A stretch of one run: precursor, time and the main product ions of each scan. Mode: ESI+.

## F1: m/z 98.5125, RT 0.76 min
TALL, 20-100%	87.0039 89.0027 96.0079 97.0096

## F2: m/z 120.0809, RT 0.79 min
TALL, 20-100%	120.0822
MEDIUM, 5-20%	75.0427 84.9562 91.0539 102.9694 103.0542

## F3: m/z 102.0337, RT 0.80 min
TALL, 20-100%	79.0170 88.0256 90.9797 97.0300
MEDIUM, 5-20%	90.1057

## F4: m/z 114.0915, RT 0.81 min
TALL, 20-100%	114.0916
MEDIUM, 5-20%	82.9272

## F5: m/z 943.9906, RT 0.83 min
TALL, 20-100%	80.9460 175.1115 467.8530 570.7092 580.9751 692.6062 713.8295 777.9788 943.9902
MEDIUM, 5-20%	407.0155 731.5560 800.9970 818.3060 835.8345

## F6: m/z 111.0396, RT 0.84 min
TALL, 20-100%	97.0292 99.0111 108.0156 111.0386

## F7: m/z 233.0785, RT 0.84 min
TALL, 20-100%	113.9652 158.0920 173.0777 218.1078 233.0823

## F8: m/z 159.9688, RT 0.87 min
TALL, 20-100%	97.0703 97.9694 101.0610 111.0804 112.0253 112.9678 113.9609 115.9795 125.9855 131.9755 141.0956 141.9612 142.0939 148.9788

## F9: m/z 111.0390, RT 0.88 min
TALL, 20-100%	87.0041 88.0257 91.0270 99.0155 109.0386

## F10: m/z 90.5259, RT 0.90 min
TALL, 20-100%	79.0169 88.0225

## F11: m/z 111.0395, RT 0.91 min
TALL, 20-100%	78.0743 87.0040 96.0117 98.9992 99.0150 100.0344 108.9950

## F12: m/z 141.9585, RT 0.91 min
TALL, 20-100%	81.0676 82.0244 88.0232 97.0658 107.0898 108.0135 121.0346 123.0242 124.0494 125.0978 131.9702
MEDIUM, 5-20%	132.0319

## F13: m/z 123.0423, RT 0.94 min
TALL, 20-100%	79.0161 88.0188 91.0269 97.0305 100.0329 103.0794
MEDIUM, 5-20%	100.1179

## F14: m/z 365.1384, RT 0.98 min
TALL, 20-100%	229.0666 285.1048 317.2083 323.0771 345.1417 347.0612 347.3130 365.1427
MEDIUM, 5-20%	265.0970 336.6959 337.1667

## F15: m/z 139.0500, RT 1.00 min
TALL, 20-100%	84.9599 102.9689 111.0426 116.9663 120.9820 121.0236 121.0433 121.9724 139.0467

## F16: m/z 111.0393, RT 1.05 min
TALL, 20-100%	79.0205 87.0022 88.0269 96.0096 99.0093 109.0387

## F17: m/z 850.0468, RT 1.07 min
TALL, 20-100%	233.9485 254.9644 265.1359 431.0714 431.9427 474.7665 500.1465 560.9110 673.7858 748.7593 808.0000 809.0137 824.0820 847.9411

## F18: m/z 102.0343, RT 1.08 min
TALL, 20-100%	79.0169 88.0237 88.0400 97.0271
MEDIUM, 5-20%	99.9132

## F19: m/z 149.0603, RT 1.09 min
TALL, 20-100%	118.3897 120.0829 138.5592

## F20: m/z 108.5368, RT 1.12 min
TALL, 20-100%	87.0039 90.9474 98.0127 98.8667

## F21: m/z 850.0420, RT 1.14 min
TALL, 20-100%	226.9144 227.9727 232.9188 237.9548 247.9411 249.0661 419.9992 431.9599 536.5113 577.9167 675.9816 794.7016 808.0104 810.0067

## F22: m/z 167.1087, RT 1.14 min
TALL, 20-100%	84.9634 90.9056 93.0351 107.0878 116.9642 121.0652 121.0980 125.9877 130.9695 132.0753 144.0484 145.0044 151.0982 167.1124

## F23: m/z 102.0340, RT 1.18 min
TALL, 20-100%	79.0204 88.0226 97.0291
MEDIUM, 5-20%	99.9290

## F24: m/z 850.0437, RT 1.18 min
TALL, 20-100%	173.9924 256.9680 351.1357 472.8450 524.7151 599.9143 680.9409 807.9968 808.1348 808.9903 809.0392 811.4838 847.9233 850.0532

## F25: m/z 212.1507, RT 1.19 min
TALL, 20-100%	86.0959 102.9543 105.0334 106.0391 107.0384 123.0484 128.0443 130.9650 149.0579 149.1243 150.0604 170.1279 195.0665 195.1068

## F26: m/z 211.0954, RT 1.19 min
TALL, 20-100%	87.0485 95.0846 105.0309 107.0836 117.0911 133.0883 143.9315 147.1161 149.0585 150.0580 175.1008 186.9835 195.1137 196.1257

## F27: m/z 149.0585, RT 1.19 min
TALL, 20-100%	131.9724 149.0596

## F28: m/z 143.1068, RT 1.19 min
TALL, 20-100%	84.9579 85.0679 100.0304 105.9675 106.9438 114.9775 125.0974 125.9876 143.1035

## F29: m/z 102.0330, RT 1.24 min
TALL, 20-100%	79.0167 88.0260
MEDIUM, 5-20%	74.9651

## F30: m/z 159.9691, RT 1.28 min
TALL, 20-100%	107.0836 136.9584 137.9887 141.0955 142.9624 143.9935 144.0197 159.9709
MEDIUM, 5-20%	113.9629 130.9672

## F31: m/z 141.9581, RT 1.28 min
TALL, 20-100%	85.0633 97.0653 120.0171 125.0957

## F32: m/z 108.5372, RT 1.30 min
TALL, 20-100%	87.0040 97.5094 98.5102 100.0165

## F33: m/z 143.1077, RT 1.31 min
TALL, 20-100%	103.0330 107.1063 111.0405 125.0969 125.9809 127.0139 139.0134 143.1050

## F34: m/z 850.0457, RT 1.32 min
TALL, 20-100%	184.0997 243.9288 279.9689 299.9362 354.1559 431.9419 523.9506 544.9663 675.9792 733.7615 786.3846 807.9992 809.0215 850.0366

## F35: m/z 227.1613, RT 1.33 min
TALL, 20-100%	85.0624 109.1030 114.0904 141.9588 150.0580 155.0695 163.9415 168.0342 173.0445 183.1153 183.1353 210.0135 211.0937 214.9629

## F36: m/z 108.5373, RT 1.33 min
TALL, 20-100%	87.0040 87.9952 89.5050 98.0146 98.5112 99.5935
MEDIUM, 5-20%	98.8193

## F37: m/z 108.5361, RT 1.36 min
TALL, 20-100%	87.0040 98.5119

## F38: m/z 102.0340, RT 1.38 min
TALL, 20-100%	79.0167 88.0218 97.0215
MEDIUM, 5-20%	89.0182

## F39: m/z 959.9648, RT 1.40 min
TALL, 20-100%	322.8163 333.9075 518.8709 531.9027 541.0887 575.9542 592.8121 641.2958 673.1201 674.7664 736.3593 834.9316 958.0182 959.9689

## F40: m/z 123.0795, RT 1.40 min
TALL, 20-100%	79.0151 88.0232 97.0301 111.0363 112.9107

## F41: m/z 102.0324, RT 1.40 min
TALL, 20-100%	79.0204 80.0203 88.0236 91.0232 97.0284
MEDIUM, 5-20%	83.9768

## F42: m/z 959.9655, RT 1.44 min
TALL, 20-100%	227.0792 522.0094 559.8052 579.8683 619.9254 650.0450 691.9676 753.9905 852.9675 857.5894 921.9839 949.9966 957.9812 959.9567

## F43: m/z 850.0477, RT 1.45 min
TALL, 20-100%	220.9736 236.9501 436.9523 470.7812 523.9370 553.1461 627.9797 672.8367 675.9910 678.9974 782.4928 807.9945 809.0073 850.0602

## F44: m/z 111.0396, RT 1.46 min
TALL, 20-100%	74.9738 87.0041 88.0228 99.0126 111.0364
MEDIUM, 5-20%	88.0624

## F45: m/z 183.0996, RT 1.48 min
TALL, 20-100%	97.9679 105.0303 107.0911 125.0723 140.9681 141.9612 155.1066 159.9693 177.9745 183.1007
MEDIUM, 5-20%	118.9636 123.0440 124.0849 131.9712

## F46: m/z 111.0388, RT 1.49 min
TALL, 20-100%	87.0070 96.0139 97.9882 99.0119 108.0197 111.0427
MEDIUM, 5-20%	100.8673

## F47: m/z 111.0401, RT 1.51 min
TALL, 20-100%	88.0208 96.0077 99.0131
MEDIUM, 5-20%	107.0899

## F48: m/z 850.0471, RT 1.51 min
TALL, 20-100%	183.0950 205.0449 298.9130 332.9929 348.9637 449.9547 494.9098 503.2813 574.0000 636.9890 710.4286 743.7036 807.9889 850.0486

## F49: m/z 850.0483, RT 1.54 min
TALL, 20-100%	195.0999 334.1619 346.9834 418.9651 429.0430 451.9471 460.7761 523.9570 554.7274 629.9939 675.9481 767.7430 807.9832 850.0466

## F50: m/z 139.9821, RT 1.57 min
TALL, 20-100%	81.0693 82.9904 84.9597 98.9576 102.9691 116.9688 121.0279 121.0586 121.9746 122.0426 124.0383 124.0870 126.9601 137.1562

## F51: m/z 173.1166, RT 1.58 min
TALL, 20-100%	110.0080 114.0891 126.0612 129.0541 143.1145 146.0282 157.0860 163.0973
MEDIUM, 5-20%	141.1285

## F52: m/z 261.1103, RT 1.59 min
TALL, 20-100%	84.9633 86.0959 103.0531 132.1026 153.1001 155.0718 169.0974 171.0314 191.1492 234.0639 241.0342 242.1682 245.0974 261.1083

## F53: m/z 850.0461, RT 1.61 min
TALL, 20-100%	283.1477 319.9437 391.9920 458.8660 500.9822 529.0317 536.9577 556.9533 575.9109 701.2855 789.9783 808.0037 809.0447 850.0413

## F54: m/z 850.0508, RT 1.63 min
TALL, 20-100%	175.9884 248.9093 281.1510 315.9384 328.9782 442.0032 503.9370 551.1093 807.9919 809.0045 850.0599
MEDIUM, 5-20%	471.2384 676.9991 813.4390

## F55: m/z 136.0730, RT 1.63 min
TALL, 20-100%	107.0837 117.9639 136.0726

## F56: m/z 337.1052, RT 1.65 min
TALL, 20-100%	129.0610 159.1033 223.0976 225.1153 226.1007 265.1360 269.9385 279.1547 285.0378

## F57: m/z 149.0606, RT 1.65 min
TALL, 20-100%	105.0405 106.0371 116.9711 149.0594

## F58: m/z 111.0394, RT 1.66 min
TALL, 20-100%	87.9393 88.0251 91.0251 99.0132 108.1148

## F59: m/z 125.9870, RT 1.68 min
TALL, 20-100%	88.0288 97.0644 109.0988

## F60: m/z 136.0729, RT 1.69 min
TALL, 20-100%	113.0522 136.0735

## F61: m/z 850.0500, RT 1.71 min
TALL, 20-100%	289.9419 808.0044 850.0626
MEDIUM, 5-20%	203.2185 223.1123 299.9277 357.9557 431.9426 565.9788 572.0772 579.4422 589.1344 676.9628 808.9952

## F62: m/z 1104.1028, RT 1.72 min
TALL, 20-100%	165.0966 181.0903 183.0995 184.1030 324.1429 579.5190 599.4182 731.7598 848.8560 900.4232 1055.1940
MEDIUM, 5-20%	945.9875 983.2661 1039.9513

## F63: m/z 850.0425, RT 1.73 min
TALL, 20-100%	183.0977 245.9387 248.9142 317.9381 411.9471 429.1008 446.0793 449.8576 452.9494 464.8819 675.9910 751.0076 807.9986 850.0355

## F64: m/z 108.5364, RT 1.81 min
TALL, 20-100%	87.0022 95.0129 96.0106

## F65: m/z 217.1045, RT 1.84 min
TALL, 20-100%	105.0691 123.0390 135.0806 137.1308 162.0179 165.0967 181.0859 182.8961 183.1011 199.0994 200.0936 217.1006

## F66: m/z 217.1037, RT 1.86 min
TALL, 20-100%	99.0408 105.0365 170.0815 181.0901 183.1032 184.1025 192.9650 197.0095 199.1051 199.1667 200.0486 203.0458 217.1035

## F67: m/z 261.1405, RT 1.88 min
TALL, 20-100%	132.1005 143.1171 165.1248 174.9931 189.0909 198.1104 215.0593 220.0822 225.0439 225.1184 235.0416 237.9551 245.1476 259.0599

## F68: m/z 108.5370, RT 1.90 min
TALL, 20-100%	79.0524 90.9551 100.9073 105.0182

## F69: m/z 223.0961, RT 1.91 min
TALL, 20-100%	96.9372 99.0053 139.9646 141.9566 143.1077 149.1051 163.0368 177.0796 182.9688 182.9878 183.9732 186.1801 187.1062 223.0939

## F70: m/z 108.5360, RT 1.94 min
TALL, 20-100%	87.0041 90.9474 96.0136 98.0088 105.8980

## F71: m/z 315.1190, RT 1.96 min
TALL, 20-100%	105.0344 148.9642 149.0600 168.1528 216.1187 233.1496 273.0437
MEDIUM, 5-20%	164.9204 286.9102
SHORT, 0-5%	146.0020

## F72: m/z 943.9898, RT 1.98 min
TALL, 20-100%	301.0892 429.0350 457.0245 476.9306 551.9080 558.8604 596.9241 610.1247 660.0072 692.1038 755.6457 807.7343 825.0756 943.9916

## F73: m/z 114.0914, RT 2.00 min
TALL, 20-100%	114.0921
MEDIUM, 5-20%	85.0643

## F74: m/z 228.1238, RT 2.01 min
TALL, 20-100%	105.0303 109.0989 127.1193 149.0588 150.0995 150.1336 170.1307 182.0877 191.1439 204.9649 209.1560 211.1049 211.1358 213.1075

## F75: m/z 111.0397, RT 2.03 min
TALL, 20-100%	87.0022 87.0597 99.0130 105.0181

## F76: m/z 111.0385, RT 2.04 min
TALL, 20-100%	88.0251 88.5238 90.5232 98.5118 99.5300 100.0344 107.5182 108.4333
MEDIUM, 5-20%	109.5145

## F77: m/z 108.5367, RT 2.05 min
TALL, 20-100%	97.5145 98.5112
MEDIUM, 5-20%	87.0041

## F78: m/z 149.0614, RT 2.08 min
TALL, 20-100%	87.0430 108.0528 112.9720 131.9726 132.0023 147.0536 149.0620

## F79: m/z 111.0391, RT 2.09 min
TALL, 20-100%	87.0041 90.5270 98.5110 99.0111 99.5310 108.5224
MEDIUM, 5-20%	99.8059

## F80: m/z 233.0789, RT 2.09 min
TALL, 20-100%	106.0515 130.9423 143.0767 179.1356 184.0108 197.1155 198.0488 199.0881 203.7603 214.1186 214.9951 218.1488 233.0804

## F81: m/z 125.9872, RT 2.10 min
TALL, 20-100%	93.9560 99.0052 99.0447 108.9847

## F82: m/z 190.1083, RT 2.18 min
TALL, 20-100%	97.0663 118.0914 125.9822 126.0323 143.9984 144.1016 150.0215 156.1085 159.0682 166.8792 167.9779 172.1018 190.1104

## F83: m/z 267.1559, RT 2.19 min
TALL, 20-100%	127.0409 137.0609 139.0370 161.0224 166.0815 185.0099 207.1025 209.1099 234.9074 235.0019 248.1384 249.1384 251.1979 267.1555

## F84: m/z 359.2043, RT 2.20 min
TALL, 20-100%	140.0632 163.0741 181.0486 185.0775 190.1119 230.1180 233.0798 254.8566 276.0049 298.2123 320.0117 326.0678 331.2177 339.2544

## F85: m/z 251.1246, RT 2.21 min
TALL, 20-100%	97.0625 151.1071 178.9999 189.0390 192.9457 197.1239 202.0725 212.8348 216.1334 217.0873 217.1078 228.0660 234.9471 251.1227

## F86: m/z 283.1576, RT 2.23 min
TALL, 20-100%	99.0843 133.0848 139.0792 145.1050 165.0889 174.1106 195.1138 197.0373 248.1322 251.0806 253.0128 253.0634 265.0680 267.1565

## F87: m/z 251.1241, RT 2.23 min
TALL, 20-100%	97.0624 121.0346 164.0714 173.0707 177.0450 199.1414 216.1304 251.1229
MEDIUM, 5-20%	117.0911 143.1028 215.7565 247.9944

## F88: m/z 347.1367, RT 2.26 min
TALL, 20-100%	95.0827 97.0311 121.0980 153.0539 154.0674 154.0741 170.0528 174.0948 185.0812 186.0887 213.1161 243.0354 283.1144 303.0793

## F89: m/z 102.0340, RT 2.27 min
TALL, 20-100%	79.0169 88.0239
MEDIUM, 5-20%	100.0324

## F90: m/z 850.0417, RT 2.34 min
TALL, 20-100%	336.9441 499.7019 583.9877 807.9995 809.0037
MEDIUM, 5-20%	353.9539 370.1424 391.9726 431.9592 501.1613 505.1337 598.2359 675.9786 677.0199

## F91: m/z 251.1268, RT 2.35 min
TALL, 20-100%	116.0737 122.1020 123.0793 159.0657 209.9213 217.1077 217.1282 227.9548 233.1192 235.1024 235.1420 242.1159 251.1286
MEDIUM, 5-20%	132.8486

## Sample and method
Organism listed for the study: Homo sapiens
Acquired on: maXis
Preparation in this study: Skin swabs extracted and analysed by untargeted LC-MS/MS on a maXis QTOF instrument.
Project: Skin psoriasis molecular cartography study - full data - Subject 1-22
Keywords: Skin, Psoriasis
